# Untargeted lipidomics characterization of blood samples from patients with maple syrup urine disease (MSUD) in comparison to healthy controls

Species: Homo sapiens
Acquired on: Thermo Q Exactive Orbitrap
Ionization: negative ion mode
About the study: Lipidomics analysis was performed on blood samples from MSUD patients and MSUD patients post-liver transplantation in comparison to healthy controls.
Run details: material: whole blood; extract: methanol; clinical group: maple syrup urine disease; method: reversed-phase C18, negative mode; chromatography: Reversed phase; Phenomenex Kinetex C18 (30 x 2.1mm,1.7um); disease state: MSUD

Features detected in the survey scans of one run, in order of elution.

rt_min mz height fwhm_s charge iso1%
4.26 282.171 1.9e4 4 - -
4.26 313.192 1.8e4 8 - -
4.26 215.165 2.2e4 22 - -
4.26 324.172 1.7e4 4 - -
4.27 483.152 2.3e4 11 - -
4.28 510.365 4.8e4 43 - -
4.28 561.438 2.4e4 20 - -
4.28 253.145 2.4e4 4 - -
4.28 169.050 1.9e4 4 - -
4.28 300.153 1.8e4 22 - -
4.28 197.118 1.6e4 6 - -
4.29 426.136 2.6e4 37 - -
4.29 399.117 2.6e4 28 - -
4.29 299.099 2.1e4 12 - -
4.29 338.188 2.1e4 3 - -
4.29 167.070 2.0e4 10 - -
4.29 239.202 1.8e4 5 - -
4.29 195.150 1.7e4 6 - -
4.29 341.174 3.7e4 29 - -
4.29 775.548 2.1e4 5 - -
4.30 709.430 2.4e4 22 - -
4.30 557.334 2.3e4 9 - -
4.30 729.626 2.1e4 6 - -
4.30 423.162 2.0e4 3 - -
4.30 387.203 1.6e4 5 - -
4.31 519.390 2.9e4 44 - -
4.31 132.867 2.5e4 26 - -
4.31 283.119 2.2e4 6 - -
4.31 1405.947 2.0e4 4 - -
4.31 555.220 1.8e4 5 - -
4.31 329.197 1.5e4 7 - -
4.32 509.362 1.4e5 66 - -
4.32 595.543 2.6e4 26 - -
4.32 367.232 2.6e4 33 - -
4.32 443.302 2.4e4 26 - -
4.32 229.072 2.1e4 19 - -
4.32 203.999 1.9e4 4 - -
4.32 339.233 1.8e4 8 - -
4.32 445.241 1.7e4 7 - -
4.32 746.986 1.6e4 4 - -
4.33 347.135 1.9e4 12 - -
4.33 179.074 1.9e4 11 - -
4.34 299.159 3.5e4 48 - -
4.34 495.304 3.2e4 48 - -
4.34 1305.954 2.5e4 14 - -
4.34 275.150 1.8e4 27 - -
4.34 231.124 1.7e4 9 - -
4.35 429.286 2.1e4 24 - -
4.35 285.171 1.7e4 3 - -
4.36 283.281 2.0e4 14 - -
4.37 704.570 2.4e4 20 - -
4.37 324.172 2.1e4 9 - -
4.37 752.555 2.0e4 8 - -
4.39 359.172 2.3e4 11 - -
4.39 623.345 2.0e4 10 - -
4.39 820.602 2.0e4 6 - -
4.39 421.226 1.8e4 3 - -
4.39 271.155 1.5e4 8 - -
4.40 261.098 2.6e4 38 - -
4.40 571.349 1.9e4 7 - -
4.40 269.139 1.9e4 3 - -
4.40 471.333 1.7e4 3 - -
4.40 599.380 1.6e4 6 - -
4.40 387.203 1.6e4 3 - -
4.41 313.130 2.1e4 18 - -
4.41 313.192 2.0e4 22 - -
4.41 613.396 1.6e4 6 - -
4.42 243.899 1.3e5 44 - -
4.42 403.000 9.0e4 26 - -
4.42 485.004 7.5e4 26 - -
4.42 567.006 7.0e4 16 - -
4.42 649.010 4.8e4 17 - -
4.42 551.033 4.6e4 26 - -
4.42 500.978 3.7e4 21 - -
4.42 664.984 3.3e4 25 - -
4.42 412.120 3.1e4 35 - -
4.42 659.343 2.6e4 22 - -
4.42 633.036 2.6e4 15 - -
4.42 695.414 2.6e4 22 - -
4.42 1405.948 2.3e4 11 - -
4.42 731.013 2.3e4 15 - -
4.42 388.030 2.2e4 6 - -
4.42 363.252 1.8e4 4 - -
4.42 286.969 1.7e4 2 - -
4.42 237.950 1.6e4 3 - -
4.43 168.988 8.0e4 74 - -
4.43 389.182 2.2e4 16 - -
4.43 398.336 2.2e4 19 - -
4.43 397.245 2.0e4 3 - -
4.43 794.546 1.8e4 13 - -
4.43 161.913 1.7e4 6 - -
4.43 299.099 1.6e4 3 - -
4.43 373.187 1.9e4 14 - -
4.43 214.153 1.7e4 26 - -
4.43 422.207 1.5e4 5 - -
4.44 555.221 1.9e4 16 - -
4.44 423.421 1.8e4 19 - -
4.45 290.969 2.1e4 5 - -
4.45 283.119 2.0e4 6 - -
4.45 167.070 2.0e4 9 - -
4.45 233.103 1.7e4 10 - -
4.45 135.044 1.6e4 4 - -
4.46 469.029 8.6e4 26 - -
4.46 299.187 2.5e4 20 - -
4.46 199.006 2.3e4 20 - -
4.46 327.233 2.3e4 3 - -
4.46 179.074 2.1e4 20 - -
4.46 204.000 1.9e4 6 - -
4.46 312.299 1.9e4 18 - -
4.46 515.389 1.9e4 5 - -
4.46 253.145 1.8e4 19 - -
4.46 297.171 1.8e4 21 - -
4.46 298.247 2.2e4 6 - -
4.46 381.247 1.8e4 5 - -
4.47 259.155 2.0e4 27 - -
4.49 261.062 1.8e4 5 - -
4.49 838.559 1.7e4 7 - -
4.49 341.223 1.7e4 5 - -
4.49 151.039 1.5e4 8 - -
4.50 874.666 2.2e4 3 - -
4.50 423.162 2.1e4 22 - -
4.50 303.145 2.1e4 19 - -
4.50 440.152 1.8e4 5 - -
4.51 270.216 1.6e4 6 - -
4.51 238.074 1.6e4 3 - -
4.51 651.521 1.8e4 11 - -
4.51 512.361 1.7e4 8 - -
4.51 471.333 1.4e4 4 - -
4.52 282.171 1.7e4 10 - -
4.53 286.969 1.6e4 6 - -
4.54 379.156 4.1e4 30 - -
4.54 309.280 1.6e4 3 - -
4.54 339.233 1.5e4 5 - -
4.55 363.252 1.6e4 7 - -
4.55 397.149 1.6e4 10 - -
4.56 645.327 1.8e4 4 - -
4.56 240.969 1.4e4 3 - -
4.56 868.607 1.7e4 4 - -
4.57 245.895 5.7e4 43 - -
4.57 535.359 2.3e4 18 - -
4.57 315.254 1.9e4 16 - -
4.58 422.207 1.8e4 11 - -
4.58 728.560 1.6e4 3 - -
4.58 269.103 1.5e4 7 - -
4.58 283.281 2.0e4 7 - -
4.58 231.124 2.0e4 12 - -
4.58 347.135 1.8e4 15 - -
4.58 485.349 1.6e4 8 - -
4.59 582.981 3.6e4 40 - -
4.59 709.430 2.4e4 5 - -
4.59 483.152 2.3e4 17 - -
4.59 224.028 2.1e4 30 - -
4.59 495.442 2.0e4 10 - -
4.59 247.119 1.9e4 29 - -
4.60 421.203 7.3e4 29 - -
4.60 792.531 2.1e4 6 - -
4.60 367.215 2.1e4 16 - -
4.60 404.267 2.0e4 8 - -
4.60 421.226 1.8e4 5 - -
4.61 299.114 1.9e4 6 - -
4.61 536.407 2.0e4 9 - -
4.61 329.197 1.6e4 7 - -
4.61 361.279 1.6e4 5 - -
4.62 410.162 1.3e5 45 - -
4.62 397.160 7.3e4 47 - -
4.62 382.131 4.3e4 27 - -
4.62 371.124 4.1e4 46 - -
4.62 409.146 3.0e4 39 - -
4.62 384.147 2.3e4 31 - -
4.62 397.245 1.6e4 7 - -
4.62 450.297 1.3e4 2 - -
4.63 385.140 4.0e4 32 - -
4.63 673.358 2.5e4 21 - -
4.63 303.109 2.0e4 10 - -
4.63 324.172 1.8e4 8 - -
4.63 341.223 1.8e4 10 - -
4.63 283.119 1.5e4 11 - -
4.63 237.082 1.4e4 4 - -
4.64 393.172 1.1e5 38 - -
4.64 424.178 7.5e4 45 - -
4.64 408.191 2.9e4 27 - -
4.64 392.309 2.3e4 9 - -
4.64 557.334 1.9e4 10 - -
4.64 373.187 1.7e4 7 - -
4.64 439.125 1.7e4 2 - -
4.64 717.614 1.7e4 5 - -
4.64 271.192 1.6e4 7 - -
4.64 549.424 1.5e4 6 - -
4.65 396.146 1.3e5 47 - -
4.65 369.128 1.1e5 47 1 23
4.65 383.144 1.1e5 47 - -
4.65 211.946 3.8e4 46 - -
4.65 355.112 3.7e4 37 - -
4.65 411.166 2.8e4 43 - -
4.65 399.155 2.7e4 40 - -
4.65 199.061 2.2e4 27 - -
4.65 275.114 2.0e4 9 - -
4.65 731.014 2.0e4 10 - -
4.65 515.390 1.8e4 8 - -
4.65 233.103 1.7e4 10 - -
